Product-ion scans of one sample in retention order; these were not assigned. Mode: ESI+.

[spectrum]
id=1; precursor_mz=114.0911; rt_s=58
n,m/z,RA
1,96.085,16
2,114.092,100

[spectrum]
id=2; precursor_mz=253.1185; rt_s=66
n,m/z,RA
1,120.086,28
2,127.074,28
3,129.071,18
4,164.924,35
5,166.087,19
6,175.107,24
7,195.120,25
8,198.933,23
9,207.112,28
10,217.198,22
11,225.910,17
12,234.955,100
13,235.114,24
14,235.165,16
15,235.957,34
16,236.947,22
17,239.253,22
18,253.121,88

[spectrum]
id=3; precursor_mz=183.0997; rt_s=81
n,m/z,RA
1,97.970,6
2,100.992,4
3,108.958,5
4,113.959,4
5,114.965,5
6,124.048,5
7,124.082,5
8,130.960,4
9,131.976,7
10,141.959,11
11,142.963,6
12,159.969,16
13,160.970,4
14,162.006,4
15,165.096,7
16,177.979,13
17,178.981,3
18,183.099,100

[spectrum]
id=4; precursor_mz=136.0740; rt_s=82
n,m/z,RA
1,126.554,17
2,136.073,100

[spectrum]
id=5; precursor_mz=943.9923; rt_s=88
n,m/z,RA
1,475.081,15
2,477.750,17
3,614.920,26
4,733.698,21
5,741.801,21
6,745.716,15
7,898.898,6
8,916.646,16
9,932.749,11
10,936.779,12
11,943.993,100

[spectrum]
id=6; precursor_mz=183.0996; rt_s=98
n,m/z,RA
1,84.959,21
2,107.054,24
3,113.963,28
4,115.973,15
5,119.086,20
6,133.974,32
7,141.958,37
8,143.997,33
9,149.983,20
10,156.137,31
11,159.967,68
12,162.009,22
13,162.131,18
14,166.982,21
15,167.007,12
16,177.982,24
17,179.029,16
18,183.098,100

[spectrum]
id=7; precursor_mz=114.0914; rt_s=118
n,m/z,RA
1,92.842,3
2,114.092,100

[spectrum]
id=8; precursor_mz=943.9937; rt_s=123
n,m/z,RA
1,136.078,27
2,335.155,23
3,442.133,22
4,482.117,24
5,537.484,5
6,545.203,19
7,574.638,24
8,642.390,19
9,681.474,16
10,747.479,30
11,778.896,20
12,783.873,22
13,829.962,9
14,835.979,9
15,838.797,9
16,884.240,24
17,943.991,100

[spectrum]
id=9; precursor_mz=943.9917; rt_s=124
n,m/z,RA
1,162.953,4
2,383.722,4
3,507.054,12
4,542.630,16
5,559.134,8
6,583.946,12
7,752.207,10
8,815.231,8
9,839.028,21
10,925.318,7
11,929.655,6
12,944.003,100

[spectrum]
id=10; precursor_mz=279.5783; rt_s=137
n,m/z,RA
1,139.042,26
2,162.014,26
3,167.073,29
4,175.007,34
5,177.891,32
6,183.000,31
7,183.035,25
8,185.081,100
9,186.082,37
10,196.067,26
11,196.941,26
12,204.055,26
13,217.061,26
14,234.988,34
15,259.065,50
16,268.073,80
17,270.066,39
18,277.072,30

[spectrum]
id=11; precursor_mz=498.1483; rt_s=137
n,m/z,RA
1,151.082,53
2,170.061,60
3,185.056,47
4,185.081,92
5,229.064,56
6,232.059,60
7,236.759,68
8,284.013,48
9,299.108,47
10,315.088,50
11,325.057,47
12,336.892,47
13,337.103,50
14,365.055,73
15,382.020,55
16,403.082,55
17,471.144,56
18,498.142,100

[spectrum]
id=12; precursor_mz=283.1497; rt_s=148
n,m/z,RA
1,94.064,10
2,137.062,20
3,152.038,16
4,201.113,11
5,210.044,13
6,212.081,13
7,223.096,12
8,224.899,14
9,238.182,13
10,251.158,9
11,256.865,8
12,265.139,11
13,266.139,10
14,283.154,100

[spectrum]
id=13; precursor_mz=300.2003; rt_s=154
n,m/z,RA
1,102.091,23
2,103.063,27
3,112.077,23
4,115.068,27
5,121.068,27
6,123.121,32
7,179.080,23
8,185.067,20
9,193.153,33
10,216.129,26
11,239.093,31
12,239.124,25
13,242.986,21
14,263.130,22
15,265.141,31
16,282.903,22
17,294.912,39
18,300.198,100

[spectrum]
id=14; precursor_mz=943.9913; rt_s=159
n,m/z,RA
1,177.086,18
2,323.145,16
3,331.171,12
4,353.115,16
5,394.153,23
6,415.049,11
7,416.995,10
8,425.390,15
9,513.220,15
10,522.474,15
11,526.803,14
12,630.833,18
13,648.040,22
14,655.116,12
15,749.549,21
16,781.756,14
17,929.205,10
18,944.001,100

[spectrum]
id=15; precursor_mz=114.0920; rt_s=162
n,m/z,RA
1,96.993,22
2,114.091,100

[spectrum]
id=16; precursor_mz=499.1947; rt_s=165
n,m/z,RA
1,141.092,15
2,151.038,14
3,152.041,17
4,181.050,15
5,185.042,13
6,250.909,15
7,251.067,17
8,265.124,18
9,299.078,15
10,309.111,19
11,312.150,15
12,337.123,15
13,355.071,19
14,412.817,15
15,433.839,18
16,472.108,16
17,497.175,27
18,499.196,100

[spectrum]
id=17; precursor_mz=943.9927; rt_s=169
n,m/z,RA
1,239.130,9
2,436.240,10
3,460.044,8
4,544.956,11
5,562.610,9
6,593.713,12
7,596.258,12
8,603.951,9
9,632.235,11
10,648.253,12
11,662.118,8
12,743.802,16
13,798.487,14
14,807.794,12
15,809.289,9
16,876.258,9
17,902.017,8
18,944.001,100

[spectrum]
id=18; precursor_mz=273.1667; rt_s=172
n,m/z,RA
1,95.079,15
2,110.102,9
3,157.064,13
4,177.105,8
5,198.955,15
6,207.001,10
7,209.170,10
8,215.090,11
9,223.090,13
10,231.990,11
11,236.902,17
12,236.951,10
13,245.110,12
14,251.089,8
15,252.036,10
16,255.058,15
17,267.082,9
18,273.167,100

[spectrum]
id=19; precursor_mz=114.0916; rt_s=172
n,m/z,RA
1,113.968,14
2,114.029,16
3,114.092,100

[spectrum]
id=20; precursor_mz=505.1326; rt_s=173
n,m/z,RA
1,118.054,11
2,120.081,8
3,155.034,8
4,178.018,9
5,181.058,7
6,189.023,7
7,192.149,10
8,210.153,7
9,275.112,7
10,286.201,7
11,371.846,8
12,414.838,7
13,434.714,7
14,444.787,7
15,485.994,8
16,502.114,13
17,503.142,9
18,505.133,100

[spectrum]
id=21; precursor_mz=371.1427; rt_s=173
n,m/z,RA
1,113.066,22
2,116.069,23
3,123.083,18
4,209.133,23
5,215.061,16
6,226.122,22
7,246.059,16
8,257.088,17
9,261.108,18
10,269.012,18
11,311.109,100
12,312.108,20
13,313.118,33
14,313.160,18
15,321.090,25
16,351.211,16
17,359.157,18
18,369.230,24

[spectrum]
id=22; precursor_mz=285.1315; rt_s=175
n,m/z,RA
1,101.053,12
2,187.003,7
3,187.123,15
4,197.114,10
5,212.101,8
6,215.020,8
7,224.973,8
8,239.173,18
9,248.131,8
10,251.095,12
11,251.237,12
12,265.250,8
13,266.012,10
14,267.117,10
15,273.061,8
16,283.268,8
17,285.129,100

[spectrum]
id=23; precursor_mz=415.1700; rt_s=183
n,m/z,RA
1,174.023,16
2,188.067,11
3,206.080,12
4,209.130,13
5,234.045,16
6,245.073,13
7,312.844,11
8,326.045,15
9,340.851,16
10,346.174,17
11,350.854,11
12,353.066,14
13,355.137,100
14,356.140,28
15,357.148,10
16,360.045,15
17,367.196,15
18,381.187,13

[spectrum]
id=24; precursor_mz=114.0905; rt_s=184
n,m/z,RA
1,114.073,32
2,114.091,100

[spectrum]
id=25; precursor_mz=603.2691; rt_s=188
n,m/z,RA
1,167.074,62
2,209.116,46
3,344.154,58
4,372.078,63
5,397.144,62
6,412.105,52
7,415.171,100
8,419.165,52
9,428.060,65
10,441.152,60
11,454.160,50
12,468.398,58
13,482.992,60
14,484.990,62
15,528.679,52
16,534.929,75
17,540.808,48
18,600.262,60

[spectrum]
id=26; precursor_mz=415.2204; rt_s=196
n,m/z,RA
1,171.072,18
2,201.045,18
3,205.109,16
4,205.135,16
5,210.122,22
6,220.948,15
7,233.078,100
8,234.084,50
9,235.914,18
10,240.012,16
11,251.026,16
12,275.076,21
13,279.177,22
14,298.025,22
15,327.059,18
16,348.189,16
17,351.168,18
18,374.236,16

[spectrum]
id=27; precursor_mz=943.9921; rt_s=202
n,m/z,RA
1,317.951,13
2,341.908,17
3,557.906,11
4,558.292,13
5,584.967,11
6,602.734,15
7,639.340,12
8,693.222,12
9,804.893,17
10,809.199,9
11,816.278,14
12,838.215,16
13,848.016,9
14,911.240,12
15,917.714,10
16,921.325,9
17,941.057,13
18,943.990,100

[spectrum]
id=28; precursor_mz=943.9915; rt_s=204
n,m/z,RA
1,223.090,20
2,353.108,16
3,361.123,14
4,366.026,14
5,369.218,14
6,379.032,14
7,389.144,20
8,504.170,14
9,524.242,19
10,685.796,14
11,690.294,17
12,753.732,15
13,773.803,17
14,795.301,25
15,826.627,19
16,908.615,22
17,912.894,14
18,943.987,100

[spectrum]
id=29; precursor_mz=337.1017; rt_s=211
n,m/z,RA
1,143.112,23
2,197.050,17
3,198.038,20
4,209.081,18
5,224.066,19
6,225.114,23
7,233.062,18
8,241.074,23
9,245.070,21
10,293.068,37
11,297.043,18
12,301.317,24
13,315.183,20
14,318.309,24
15,321.119,19
16,335.114,20
17,335.211,23
18,337.105,100

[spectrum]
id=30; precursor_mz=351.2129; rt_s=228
n,m/z,RA
1,113.058,11
2,199.029,16
3,265.075,11
4,271.898,12
5,272.174,11
6,274.925,8
7,275.275,13
8,288.200,11
9,300.900,9
10,300.931,12
11,306.860,13
12,321.209,11
13,322.903,8
14,324.371,13
15,335.177,11
16,349.149,9
17,349.202,15
18,351.217,100

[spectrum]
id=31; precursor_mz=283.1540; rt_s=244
n,m/z,RA
1,106.069,14
2,127.040,19
3,156.075,13
4,179.112,13
5,244.008,5
6,263.899,8
7,264.087,15
8,265.123,18
9,270.088,22
10,281.114,14
11,283.151,100

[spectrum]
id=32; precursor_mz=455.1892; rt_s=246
n,m/z,RA
1,124.046,34
2,212.978,27
3,225.075,27
4,228.007,30
5,231.051,35
6,231.120,30
7,245.067,39
8,249.062,30
9,315.120,31
10,317.070,31
11,320.901,29
12,321.883,30
13,329.151,37
14,331.210,33
15,395.146,35
16,413.845,34
17,444.749,35
18,453.212,100

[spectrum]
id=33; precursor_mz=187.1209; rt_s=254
n,m/z,RA
1,168.103,12
2,171.098,14
3,182.093,20
4,187.120,100

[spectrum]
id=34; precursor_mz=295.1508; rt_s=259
n,m/z,RA
1,97.099,17
2,105.034,28
3,183.097,14
4,188.042,6
5,235.046,23
6,275.899,25
7,278.153,28
8,291.121,23
9,293.163,22
10,295.151,100

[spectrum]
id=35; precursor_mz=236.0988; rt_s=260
n,m/z,RA
1,125.100,75
2,135.924,19
3,139.009,97
4,151.148,19
5,165.019,81
6,171.098,34
7,201.042,66
8,210.053,69
9,215.064,75
10,219.078,59
11,225.090,100
12,227.061,94
13,232.935,97
14,236.101,62

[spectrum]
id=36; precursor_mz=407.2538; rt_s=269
n,m/z,RA
1,115.074,16
2,122.042,20
3,139.056,18
4,139.112,18
5,140.072,20
6,159.112,17
7,205.226,18
8,273.078,22
9,287.308,25
10,288.714,21
11,298.930,25
12,359.365,20
13,371.264,22
14,372.792,18
15,376.690,23
16,389.250,17
17,405.285,24
18,407.254,100

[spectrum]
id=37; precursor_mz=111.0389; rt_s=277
n,m/z,RA
1,83.493,18
2,90.527,100
3,99.532,28
4,107.516,30
5,109.539,28

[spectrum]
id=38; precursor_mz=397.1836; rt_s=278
n,m/z,RA
1,125.102,34
2,131.085,23
3,173.989,12
4,253.173,17
5,266.949,20
6,282.856,36
7,293.344,27
8,301.155,16
9,311.138,18
10,314.067,31
11,327.163,29
12,332.259,27
13,346.867,23
14,360.820,21
15,378.288,19
16,390.292,31
17,395.241,35
18,397.184,100

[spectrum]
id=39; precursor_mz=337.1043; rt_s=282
n,m/z,RA
1,98.061,8
2,149.094,9
3,202.131,9
4,213.004,10
5,225.117,10
6,260.964,8
7,263.092,9
8,275.126,13
9,282.130,9
10,294.970,11
11,296.148,8
12,303.170,10
13,310.892,10
14,319.996,9
15,320.206,14
16,335.181,9
17,335.243,18
18,337.108,100

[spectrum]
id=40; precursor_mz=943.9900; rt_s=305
n,m/z,RA
1,233.050,14
2,402.239,16
3,425.221,20
4,426.285,23
5,503.164,19
6,525.350,19
7,571.029,23
8,622.731,15
9,644.137,15
10,676.217,15
11,730.033,15
12,745.318,19
13,809.673,19
14,821.685,17
15,888.805,17
16,888.876,15
17,895.532,16
18,943.996,100

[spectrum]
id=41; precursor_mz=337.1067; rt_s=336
n,m/z,RA
1,154.053,21
2,160.151,23
3,257.987,24
4,276.197,17
5,279.080,21
6,307.087,12
7,316.178,32
8,320.142,16
9,326.915,31
10,335.140,21
11,335.217,11
12,337.109,100

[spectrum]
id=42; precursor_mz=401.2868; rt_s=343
n,m/z,RA
1,151.112,23
2,199.077,11
3,200.163,11
4,213.997,17
5,258.935,20
6,279.161,13
7,298.139,14
8,307.125,16
9,318.093,11
10,332.858,17
11,333.200,20
12,342.059,9
13,349.327,10
14,382.156,15
15,388.815,12
16,398.093,23
17,399.247,15
18,401.289,100

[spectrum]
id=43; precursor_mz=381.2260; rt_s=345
n,m/z,RA
1,138.069,18
2,178.122,30
3,214.090,15
4,234.180,27
5,239.124,15
6,257.185,22
7,265.984,15
8,279.127,20
9,300.865,15
10,320.210,21
11,346.841,16
12,350.158,19
13,354.835,19
14,373.154,24
15,379.192,13
16,381.222,100

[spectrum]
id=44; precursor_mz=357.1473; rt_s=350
n,m/z,RA
1,149.096,24
2,163.091,20
3,190.951,20
4,195.148,22
5,219.213,17
6,243.157,21
7,271.941,30
8,287.085,19
9,315.895,21
10,335.231,20
11,338.261,17
12,339.193,20
13,340.874,17
14,341.234,14
15,346.660,18
16,355.154,18
17,355.219,21
18,357.145,100

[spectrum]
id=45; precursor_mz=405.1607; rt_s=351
n,m/z,RA
1,174.994,18
2,181.054,19
3,214.107,20
4,254.998,23
5,259.008,19
6,259.996,19
7,278.023,17
8,341.226,19
9,351.130,25
10,368.158,19
11,370.170,21
12,385.217,24
13,386.880,22
14,387.162,22
15,401.098,18
16,402.843,19
17,403.210,18
18,405.155,100

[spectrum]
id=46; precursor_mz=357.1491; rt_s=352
n,m/z,RA
1,85.100,29
2,165.070,13
3,189.119,24
4,190.926,21
5,190.956,16
6,199.062,20
7,235.168,13
8,277.177,18
9,293.214,18
10,297.247,24
11,310.207,29
12,311.225,13
13,312.224,18
14,337.133,27
15,338.278,21
16,340.245,20
17,355.153,12
18,357.145,100

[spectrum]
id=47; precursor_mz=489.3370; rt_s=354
n,m/z,RA
1,85.102,18
2,125.095,13
3,169.127,13
4,179.005,18
5,193.167,12
6,203.044,12
7,207.088,20
8,230.129,19
9,231.957,13
10,263.159,17
11,277.181,13
12,333.149,19
13,338.041,18
14,366.246,15
15,474.968,17
16,476.110,17
17,487.748,19
18,489.341,100

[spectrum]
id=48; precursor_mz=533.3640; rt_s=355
n,m/z,RA
1,197.120,15
2,199.099,19
3,265.143,12
4,320.891,9
5,327.269,12
6,404.272,11
7,407.176,17
8,415.277,13
9,444.112,10
10,459.306,12
11,464.223,15
12,485.372,16
13,489.298,19
14,495.192,11
15,519.293,10
16,520.051,18
17,531.380,13
18,533.364,100

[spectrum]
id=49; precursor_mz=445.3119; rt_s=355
n,m/z,RA
1,91.054,23
2,233.927,22
3,245.067,19
4,285.007,23
5,292.356,28
6,303.212,16
7,333.865,24
8,347.053,23
9,351.127,17
10,370.161,18
11,385.159,16
12,387.849,20
13,401.179,23
14,402.204,21
15,414.482,21
16,421.150,16
17,428.188,17
18,445.313,100

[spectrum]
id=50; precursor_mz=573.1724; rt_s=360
n,m/z,RA
1,184.074,23
2,185.115,23
3,191.138,25
4,266.800,17
5,325.301,27
6,364.081,23
7,365.812,22
8,381.024,25
9,385.285,21
10,386.227,19
11,419.823,30
12,442.196,17
13,481.056,20
14,500.796,22
15,521.178,25
16,540.379,17
17,549.177,19
18,573.175,100

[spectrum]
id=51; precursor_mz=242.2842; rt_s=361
n,m/z,RA
1,109.906,14
2,242.284,100

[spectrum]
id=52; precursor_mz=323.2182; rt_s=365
n,m/z,RA
1,217.161,16
2,221.147,15
3,260.929,22
4,305.927,15
5,307.129,12
6,321.205,13
7,321.246,25
8,323.220,100

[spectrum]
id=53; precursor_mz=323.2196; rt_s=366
n,m/z,RA
1,86.025,20
2,162.136,33
3,173.123,24
4,263.143,11
5,264.139,15
6,265.169,18
7,277.310,5
8,287.163,18
9,287.207,22
10,303.291,27
11,321.248,15
12,323.215,100

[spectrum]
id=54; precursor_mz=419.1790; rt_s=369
n,m/z,RA
1,159.117,24
2,197.090,30
3,222.977,26
4,240.985,24
5,241.997,28
6,263.105,52
7,277.004,28
8,283.225,27
9,341.262,100
10,356.221,25
11,372.075,39
12,375.166,28
13,383.152,30
14,401.111,25
15,401.166,32
16,405.787,26
17,413.004,27
18,419.178,79

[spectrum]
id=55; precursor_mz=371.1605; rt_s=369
n,m/z,RA
1,185.083,68
2,279.184,58
3,285.182,79
4,308.195,32
5,324.881,45
6,331.222,71
7,348.071,82
8,350.881,47
9,354.213,55
10,355.289,53
11,368.874,47
12,369.255,100
13,369.302,66

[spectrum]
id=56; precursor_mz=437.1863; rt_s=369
n,m/z,RA
1,117.098,29
2,248.870,35
3,276.999,24
4,315.149,30
5,317.256,24
6,332.801,26
7,357.236,24
8,358.216,23
9,366.144,23
10,383.153,33
11,384.163,23
12,397.848,25
13,398.857,23
14,401.168,29
15,415.213,27
16,419.176,59
17,421.157,28
18,437.185,100

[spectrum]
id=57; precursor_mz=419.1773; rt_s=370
n,m/z,RA
1,109.066,21
2,174.041,22
3,222.968,19
4,243.175,25
5,259.996,19
6,341.265,39
7,342.110,28
8,347.171,20
9,360.215,18
10,365.123,18
11,371.256,18
12,385.014,22
13,400.205,19
14,400.237,24
15,402.213,21
16,408.024,29
17,417.178,19
18,419.176,100

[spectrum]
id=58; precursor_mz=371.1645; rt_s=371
n,m/z,RA
1,217.151,22
2,231.045,16
3,231.136,19
4,233.059,20
5,240.089,29
6,291.304,14
7,309.990,13
8,322.966,12
9,326.120,23
10,327.203,16
11,337.177,25
12,351.194,13
13,354.332,14
14,355.210,13
15,369.169,13
16,369.240,20
17,369.300,15
18,371.163,100

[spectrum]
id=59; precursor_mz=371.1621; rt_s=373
n,m/z,RA
1,136.922,20
2,161.892,12
3,169.112,15
4,242.043,22
5,265.052,18
6,284.164,29
7,310.197,13
8,319.195,15
9,337.218,13
10,354.767,20
11,369.151,18
12,369.252,15
13,369.340,12
14,371.161,100

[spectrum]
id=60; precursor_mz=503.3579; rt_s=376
n,m/z,RA
1,89.059,25
2,216.093,28
3,237.099,18
4,265.851,28
5,293.177,28
6,300.126,21
7,370.865,21
8,371.156,19
9,372.224,18
10,424.372,23
11,434.985,32
12,463.254,19
13,486.276,23
14,486.812,23
15,493.766,22
16,501.256,35
17,501.348,30
18,503.355,100

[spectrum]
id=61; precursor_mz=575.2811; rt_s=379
n,m/z,RA
1,183.100,30
2,244.092,18
3,254.115,19
4,347.127,27
5,350.162,21
6,389.133,21
7,407.848,22
8,423.315,23
9,425.797,22
10,427.401,21
11,451.216,19
12,455.104,23
13,455.197,21
14,501.135,26
15,510.360,19
16,531.017,31
17,573.248,20
18,575.283,100

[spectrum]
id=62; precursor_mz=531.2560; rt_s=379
n,m/z,RA
1,111.118,40
2,301.007,30
3,355.853,39
4,363.747,46
5,387.238,31
6,388.940,40
7,424.487,43
8,429.297,44
9,445.217,37
10,451.360,33
11,453.325,43
12,464.219,39
13,505.907,33
14,509.484,34
15,511.346,50
16,513.352,60
17,529.290,40
18,531.250,100

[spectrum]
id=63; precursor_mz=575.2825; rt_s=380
n,m/z,RA
1,89.059,28
2,156.087,27
3,177.113,25
4,337.098,23
5,368.109,16
6,398.221,19
7,399.299,18
8,441.146,18
9,445.486,20
10,455.333,27
11,456.243,21
12,468.322,25
13,495.396,19
14,504.994,17
15,537.370,20
16,543.369,23
17,573.382,20
18,575.287,100

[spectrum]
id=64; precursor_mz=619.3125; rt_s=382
n,m/z,RA
1,97.099,24
2,117.095,23
3,139.072,23
4,229.172,30
5,233.178,25
6,292.233,23
7,354.827,26
8,387.272,28
9,398.884,33
10,411.325,27
11,419.174,26
12,457.328,26
13,499.360,35
14,505.338,24
15,579.044,29
16,581.279,27
17,612.320,24
18,619.307,100

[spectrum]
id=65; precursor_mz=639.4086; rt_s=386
n,m/z,RA
1,169.104,14
2,184.098,15
3,201.111,17
4,215.126,14
5,333.222,13
6,367.262,11
7,391.171,11
8,437.290,14
9,525.799,15
10,529.509,11
11,540.411,11
12,553.320,14
13,562.413,11
14,569.300,20
15,570.318,13
16,592.177,11
17,599.644,14
18,639.409,100

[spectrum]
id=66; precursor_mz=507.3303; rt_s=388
n,m/z,RA
1,143.105,27
2,223.120,24
3,269.251,19
4,273.072,16
5,278.884,16
6,299.923,22
7,315.191,16
8,327.204,19
9,329.282,18
10,330.986,21
11,371.160,18
12,409.188,19
13,421.219,16
14,423.150,16
15,443.159,16
16,487.264,17
17,503.781,21
18,507.331,100

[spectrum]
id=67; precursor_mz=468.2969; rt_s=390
n,m/z,RA
1,90.065,16
2,95.081,21
3,117.092,18
4,173.016,17
5,187.123,22
6,195.995,15
7,207.065,18
8,253.855,23
9,266.117,22
10,282.899,22
11,301.120,19
12,373.224,20
13,385.249,16
14,394.810,17
15,415.212,20
16,459.280,17
17,462.093,17
18,468.298,100

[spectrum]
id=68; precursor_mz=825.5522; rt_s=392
n,m/z,RA
1,220.140,5
2,245.082,4
3,253.113,5
4,259.255,4
5,307.254,4
6,321.176,4
7,337.163,4
8,385.233,5
9,407.095,4
10,453.142,4
11,479.305,4
12,484.573,5
13,597.216,5
14,609.705,7
15,743.455,4
16,822.481,5
17,823.413,5
18,825.550,100

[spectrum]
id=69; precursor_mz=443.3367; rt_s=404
n,m/z,RA
1,135.115,10
2,157.089,15
3,259.035,11
4,276.111,13
5,283.157,13
6,300.202,12
7,317.251,13
8,337.100,14
9,358.316,15
10,365.145,11
11,374.336,10
12,386.191,8
13,401.142,10
14,424.363,9
15,429.998,11
16,437.184,10
17,440.727,9
18,443.333,100

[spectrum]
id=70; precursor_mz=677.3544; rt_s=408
n,m/z,RA
1,115.967,15
2,202.058,11
3,287.145,14
4,294.174,12
5,311.113,18
6,351.247,11
7,361.082,12
8,452.058,13
9,462.166,13
10,471.390,12
11,549.200,12
12,557.403,22
13,586.312,12
14,597.382,12
15,598.458,12
16,616.704,12
17,664.037,15
18,677.349,100

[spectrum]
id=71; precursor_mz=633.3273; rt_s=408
n,m/z,RA
1,145.101,16
2,189.131,16
3,195.070,19
4,251.080,16
5,283.268,16
6,320.238,16
7,351.254,17
8,378.273,19
9,414.247,20
10,464.661,17
11,513.372,44
12,525.762,20
13,526.342,20
14,553.439,23
15,630.199,18
16,630.444,17
17,631.294,18
18,633.323,100

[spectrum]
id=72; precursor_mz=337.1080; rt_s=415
n,m/z,RA
1,227.058,19
2,233.075,22
3,240.130,19
4,244.093,24
5,294.150,18
6,312.151,13
7,313.148,15
8,337.108,100

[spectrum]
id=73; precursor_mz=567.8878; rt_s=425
n,m/z,RA
1,85.104,76
2,89.057,63
3,126.922,72
4,133.028,67
5,133.090,57
6,134.087,50
7,265.176,50
8,413.299,61
9,421.231,63
10,455.736,72
11,476.767,54
12,547.144,61
13,556.895,57
14,559.358,61
15,559.864,59
16,560.892,54
17,565.386,74
18,567.886,100

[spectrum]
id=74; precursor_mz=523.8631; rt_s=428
n,m/z,RA
1,197.227,67
2,210.114,72
3,247.089,67
4,254.821,75
5,274.885,81
6,333.189,69
7,367.269,83
8,392.361,92
9,406.217,72
10,419.215,78
11,446.255,83
12,455.257,83
13,457.337,67
14,461.011,89
15,479.262,78
16,498.464,78
17,515.371,100
18,515.845,81

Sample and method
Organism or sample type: Homo sapiens
Instrument: maXis
Sample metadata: clinical group: healthy; material: skin swab, lower back; time: Week 7; method: reverse phase C18, positive ESI, Maxis Impact II
Title: Lululemon clothes study
